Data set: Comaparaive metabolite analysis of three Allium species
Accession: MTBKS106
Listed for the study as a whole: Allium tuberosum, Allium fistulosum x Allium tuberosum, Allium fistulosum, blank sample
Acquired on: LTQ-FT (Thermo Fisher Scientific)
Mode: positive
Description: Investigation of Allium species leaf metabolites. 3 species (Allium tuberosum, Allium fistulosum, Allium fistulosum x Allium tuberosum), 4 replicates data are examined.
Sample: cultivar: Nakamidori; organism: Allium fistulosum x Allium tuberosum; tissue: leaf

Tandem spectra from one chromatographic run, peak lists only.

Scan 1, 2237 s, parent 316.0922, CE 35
strong (>30%): 275.082 280.274 298.263
medium (5-30%): 212.250 217.182 242.251 249.005 250.175 261.019 272.020 272.708 273.327 274.207 278.955 287.348 288.098 293.102 297.137 301.130
weak (<5%): 167.072 254.298 313.970

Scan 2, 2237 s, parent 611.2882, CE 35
strong (>30%): 397.232 398.215 448.158 449.166 578.242
medium (5-30%): 195.048 196.199 236.145 237.200 365.215 366.186 368.208 369.155 399.224 436.231 437.184 450.280 579.255
weak (<5%): 435.321 593.256

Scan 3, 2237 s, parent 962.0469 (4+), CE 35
strong (>30%): 879.337 1091.700 1124.761
medium (5-30%): 360.119 473.033 572.109 817.352 836.372 846.103 916.934 1003.727 1037.290 1085.685 1092.660 1096.169 1118.392 1119.050 1162.507 1186.288 1209.241 1308.393
weak (<5%): 834.036

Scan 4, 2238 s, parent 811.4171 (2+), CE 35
strong (>30%): 680.118 736.597
medium (5-30%): 665.836 666.551 681.031 722.380 723.141 737.542 788.073 793.203 794.101 801.738 1065.459 1164.520 1165.597 1221.577
weak (<5%): 788.971

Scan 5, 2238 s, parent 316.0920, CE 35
strong (>30%): 275.127 298.299
medium (5-30%): 215.194 242.215 250.245 253.242 261.003 272.976 279.124 288.127 295.237 297.203 306.053 306.919 308.298
weak (<5%): 175.178 198.128 227.249 300.726

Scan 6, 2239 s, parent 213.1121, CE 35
strong (>30%): 156.015
medium (5-30%): 157.072

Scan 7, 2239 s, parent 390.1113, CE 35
strong (>30%): 308.018 346.951 349.154 372.117
medium (5-30%): 164.136 190.243 209.087 213.121 217.014 223.185 247.199 251.258 262.826 267.070 275.181 277.178 279.108 282.006 290.737 297.793 306.167 322.001 331.284 332.373 343.957 348.226 351.682 353.391 358.364 362.176 371.353 375.182 375.995 380.714 381.427 383.122

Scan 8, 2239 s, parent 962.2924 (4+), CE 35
strong (>30%): 879.305 917.159 1003.816 1091.972 1124.891
medium (5-30%): 360.086 473.023 572.039 745.835 817.297 836.102 846.317 880.059 1037.478 1085.862 1096.175 1097.224 1118.562 1162.635 1209.401 1268.873 1308.187
weak (<5%): 735.136 1093.345 1186.129

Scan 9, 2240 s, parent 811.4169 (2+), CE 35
strong (>30%): 680.086 736.565
medium (5-30%): 666.043 681.115 722.568 737.581 788.091 793.194 1065.470 1164.519 1165.540 1221.540
weak (<5%): 727.704 788.971 1222.639

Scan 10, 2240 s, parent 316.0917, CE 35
strong (>30%): 260.795 298.219
medium (5-30%): 148.057 212.234 262.208 265.059 269.238 275.255 286.090 288.347 296.110 300.773 303.816 306.679
weak (<5%): 242.207 257.262 258.199 279.100 294.113 298.957

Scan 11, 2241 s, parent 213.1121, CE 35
strong (>30%): 156.108
medium (5-30%): 155.117 157.042 195.188
weak (<5%): 143.013

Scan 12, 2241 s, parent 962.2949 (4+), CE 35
strong (>30%): 879.291 917.054 1003.800 1091.894 1124.961
medium (5-30%): 359.985 473.044 572.067 735.139 817.279 846.361 1037.406 1085.872 1096.143 1118.165 1118.940 1124.341 1162.503 1186.193 1209.255 1210.466 1269.025 1308.244 1318.460
weak (<5%): 834.438 880.205 1395.423

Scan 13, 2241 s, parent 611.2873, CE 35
strong (>30%): 397.239 398.245 448.218 449.218 578.235
medium (5-30%): 195.055 196.181 236.225 365.269 366.248 367.266 369.222 399.300 436.236 437.208 450.310 579.330 593.263
weak (<5%): 368.222

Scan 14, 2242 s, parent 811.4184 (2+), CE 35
strong (>30%): 680.113 736.311 737.033
medium (5-30%): 666.002 680.972 722.619 723.579 727.785 737.841 788.172 789.152 793.228 801.743 994.529 1065.532 1066.613 1164.528 1165.562 1166.608 1221.556 1222.566
weak (<5%): 995.575

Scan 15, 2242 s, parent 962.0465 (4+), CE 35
strong (>30%): 879.270 917.074 1091.888 1124.929
medium (5-30%): 360.059 473.117 572.060 817.269 836.300 846.363 879.925 1003.786 1037.386 1085.914 1093.221 1096.116 1118.385 1162.455 1186.118 1209.160 1308.187
weak (<5%): 1038.288 1119.351 1126.207 1309.419 1318.579

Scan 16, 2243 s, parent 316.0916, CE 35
strong (>30%): 298.351
medium (5-30%): 135.023 212.162 241.179 250.289 254.100 260.987 273.167 275.060 286.980 294.243 297.167
weak (<5%): 288.225 292.714 296.257

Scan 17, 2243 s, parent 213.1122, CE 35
strong (>30%): 156.127
medium (5-30%): 154.983 157.110

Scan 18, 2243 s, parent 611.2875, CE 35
strong (>30%): 397.242 398.257 448.237 449.216 578.227
medium (5-30%): 195.039 196.168 236.101 365.285 366.241 368.261 369.180 399.263 436.283 437.288 450.302 579.323
weak (<5%): 367.219 593.268

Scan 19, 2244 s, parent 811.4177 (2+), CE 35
strong (>30%): 679.798 680.483 736.278 737.007 788.159
medium (5-30%): 308.214 666.094 681.370 722.667 723.435 727.843 737.898 789.159 793.572 801.667 994.409 1065.466 1066.511 1164.525 1165.515 1166.529 1221.523 1222.539
weak (<5%): 1223.668

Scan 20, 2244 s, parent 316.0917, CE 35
strong (>30%): 242.154 261.024 272.729 275.032 280.304 293.082
medium (5-30%): 92.092 105.897 132.064 132.905 133.972 135.153 151.123 181.986 183.948 189.030 202.116 207.157 212.176 227.247 227.960 230.914 238.149 240.136 245.049 248.217 254.094 265.260 270.261 276.223 279.190 284.217 288.067 292.045 296.168 301.841

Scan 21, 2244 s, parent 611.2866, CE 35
strong (>30%): 397.226 398.224 448.235 449.254 578.255
medium (5-30%): 195.067 196.130 236.062 365.246 366.352 368.216 369.199 399.217 436.249 437.174 450.306 579.370
weak (<5%): 237.197 592.362

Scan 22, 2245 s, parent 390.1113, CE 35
strong (>30%): 307.940 372.156
medium (5-30%): 164.209 184.813 302.239 305.882 318.982 321.729 343.883 344.891 349.085 357.689 371.144 373.664 375.162 376.096 380.932
weak (<5%): 199.032 253.315 262.926 317.088 336.130 355.383

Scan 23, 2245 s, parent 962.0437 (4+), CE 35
strong (>30%): 879.416 917.111 1091.869 1124.896
medium (5-30%): 360.046 473.053 572.194 817.331 834.289 836.233 846.309 1003.770 1004.588 1037.431 1085.942 1093.028 1096.224 1118.430 1119.209 1162.573 1185.941 1209.239 1210.370 1308.302
weak (<5%): 735.086 745.923 1395.256

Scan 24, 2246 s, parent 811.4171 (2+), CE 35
strong (>30%): 680.095 736.623
medium (5-30%): 666.066 681.085 722.715 737.550 787.986 788.702 793.586 801.701 1065.533 1164.538 1165.558 1221.558
weak (<5%): 728.064

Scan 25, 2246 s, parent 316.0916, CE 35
strong (>30%): 275.036 298.306
medium (5-30%): 106.142 185.054 191.020 228.145 250.211 255.205 261.076 268.086 271.733 273.073 288.052 289.013 293.100 297.218 300.290 309.089
weak (<5%): 120.052 201.165 253.063 265.933 269.317 273.962

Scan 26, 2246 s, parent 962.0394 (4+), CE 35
strong (>30%): 846.421 879.437 917.139 1037.576 1091.573 1092.189 1125.111
medium (5-30%): 359.945 473.046 572.053 735.104 746.107 817.409 836.212 1003.685 1004.302 1085.922 1093.733 1096.139 1097.428 1118.436 1119.343 1162.782 1209.131 1210.198 1268.925 1308.372
weak (<5%): 834.339 917.961 1309.301

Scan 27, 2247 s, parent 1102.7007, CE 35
strong (>30%): 665.217 666.316 1084.672
medium (5-30%): 339.211 485.453 486.296 607.265 608.206 647.255 648.320 891.451 892.560 970.511 1043.489 1044.512 1083.626
weak (<5%): 391.260 487.220 504.263 745.250 893.465 971.587

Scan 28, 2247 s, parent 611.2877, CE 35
strong (>30%): 397.259 398.259 448.168 449.201 578.232
medium (5-30%): 195.090 196.176 236.076 365.248 366.184 368.182 369.210 399.343 436.184 437.120 450.198 579.266 593.267
weak (<5%): 237.193 592.235

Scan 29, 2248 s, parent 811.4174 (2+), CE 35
strong (>30%): 680.052 736.596
medium (5-30%): 666.092 681.089 722.670 727.997 737.534 788.103 793.104 801.675 1065.463 1164.536 1165.570 1221.550

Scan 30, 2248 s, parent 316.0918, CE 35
strong (>30%): 273.012 275.032 297.269 298.266
medium (5-30%): 106.094 169.030 235.216 236.903 242.251 260.887 273.897 278.978 287.934 289.045
weak (<5%): 177.208 200.239 245.021 245.813 264.909 270.212

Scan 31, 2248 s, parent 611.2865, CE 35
strong (>30%): 397.259 398.282 448.196 449.213 578.268
medium (5-30%): 195.129 196.135 236.153 365.206 366.249 369.247 399.242 436.218 437.163 450.211 579.244
weak (<5%): 368.284

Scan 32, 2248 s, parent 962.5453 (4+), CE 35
strong (>30%): 879.455 917.181 1091.969 1125.135
medium (5-30%): 360.106 473.022 572.162 817.448 846.431 1003.932 1037.455 1038.055 1085.991 1093.301 1096.206 1118.120 1118.963 1124.513 1162.523 1209.304 1308.324
weak (<5%): 836.086 1097.254 1126.399 1186.300

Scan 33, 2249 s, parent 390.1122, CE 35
strong (>30%): 308.076 372.261
medium (5-30%): 164.202 217.175 260.907 276.201 307.310 314.251 319.331 321.983 327.711 329.136 341.141 344.093 344.802 345.900 347.054 358.409 359.137 368.225 369.217 371.187 373.355 374.963 375.902 390.116
weak (<5%): 126.983 253.303 278.973 290.186 305.764 308.898 335.139 349.257

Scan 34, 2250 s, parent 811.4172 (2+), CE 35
strong (>30%): 680.095 736.576
medium (5-30%): 666.098 681.012 722.638 737.498 787.858 788.581 793.273 1065.417 1066.465 1164.546 1165.603 1221.570
weak (<5%): 801.694 1222.655

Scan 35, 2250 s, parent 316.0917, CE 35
strong (>30%): 261.067 280.326 298.344
medium (5-30%): 161.137 218.186 236.017 242.192 248.203 250.279 251.224 254.074 269.782 272.011 273.126 275.067 279.101 288.056 288.910 292.973 294.278 295.294 307.105 307.974 308.965
weak (<5%): 139.175 221.220 259.219 287.174

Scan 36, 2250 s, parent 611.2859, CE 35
strong (>30%): 397.224 398.245 448.174 449.226
medium (5-30%): 195.104 196.171 236.148 237.246 365.290 366.282 369.206 399.288 436.290 437.179 450.291 578.252 579.254 593.322
weak (<5%): 368.247

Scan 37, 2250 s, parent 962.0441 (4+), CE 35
strong (>30%): 879.265 916.890 1091.729 1124.733
medium (5-30%): 359.966 473.081 572.166 817.274 836.277 846.215 1003.739 1037.378 1085.680 1096.089 1118.781 1162.396 1209.348 1268.723 1318.461 1395.294
weak (<5%): 735.041 745.847 1374.796

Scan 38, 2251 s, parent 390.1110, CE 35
strong (>30%): 307.943
medium (5-30%): 136.933 165.050 165.905 187.929 192.926 208.258 219.024 266.120 278.035 293.105 298.062 305.274 309.320 319.066 322.126 328.117 330.036 333.082 334.154 335.053 341.734 344.197 345.335 346.088 347.150 349.136 353.078 356.144 358.712 362.073 367.858 374.053 376.020 381.019 381.814

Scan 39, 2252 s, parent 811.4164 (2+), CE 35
strong (>30%): 680.084 736.566
medium (5-30%): 666.527 681.001 722.676 737.576 788.112 793.633 801.661 1065.538 1164.518 1165.549
weak (<5%): 665.812 727.707 792.864 1221.550

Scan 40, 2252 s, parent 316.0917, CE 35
strong (>30%): 298.253
medium (5-30%): 150.956 212.267 250.314 251.160 260.863 274.883 279.256 283.171 285.771 288.009 293.256 297.313 308.280
